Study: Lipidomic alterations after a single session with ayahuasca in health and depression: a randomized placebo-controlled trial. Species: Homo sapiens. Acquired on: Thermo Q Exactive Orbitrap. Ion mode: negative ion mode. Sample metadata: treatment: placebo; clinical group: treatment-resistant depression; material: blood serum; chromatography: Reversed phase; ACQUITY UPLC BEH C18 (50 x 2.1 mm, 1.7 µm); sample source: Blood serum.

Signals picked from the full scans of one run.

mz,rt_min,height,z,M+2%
670.5741,13.56,4.0e5,-,-
264.9461,13.56,3.6e5,-,-
359.2077,13.56,2.6e5,-,-
259.1553,13.56,2.2e5,-,-
451.2107,13.56,2.1e5,-,-
374.9674,13.56,2.0e5,-,-
450.1982,13.56,1.9e5,-,-
578.3187,13.56,1.8e5,-,-
141.0112,13.56,1.8e5,-,-
652.3564,13.56,1.3e5,-,-
183.0047,13.56,1.3e5,-,-
125.8998,13.57,2.1e5,-,-
275.1501,13.57,1.7e5,-,-
141.0112,13.58,3.3e5,-,-
216.9813,13.58,2.4e5,-,-
531.3176,13.58,2.2e5,-,-
860.9938,13.58,1.9e5,-,-
198.1135,13.58,1.6e5,-,-
381.1325,13.58,1.3e5,-,-
447.2241,13.58,1.2e5,-,-
661.5484,13.60,2.1e5,-,-
475.2547,13.60,1.5e5,-,-
531.2808,13.60,1.2e5,-,-
343.2127,13.60,1.2e5,-,-
383.0147,13.60,1.2e5,-,-
357.1918,13.61,2.6e5,-,-
419.2653,13.61,1.5e5,-,-
361.9796,13.61,1.1e5,-,-
125.8999,13.62,2.2e5,-,-
489.2705,13.62,1.9e5,-,-
257.1395,13.62,1.8e5,-,-
429.2493,13.62,1.8e5,-,-
340.2031,13.62,1.7e5,-,-
246.9944,13.62,1.7e5,-,-
459.2604,13.62,1.5e5,-,-
361.1874,13.62,1.5e5,-,-
457.2809,13.62,1.5e5,-,-
449.0978,13.63,1.7e5,-,-
317.1969,13.63,1.6e5,-,-
315.1813,13.63,1.2e5,-,-
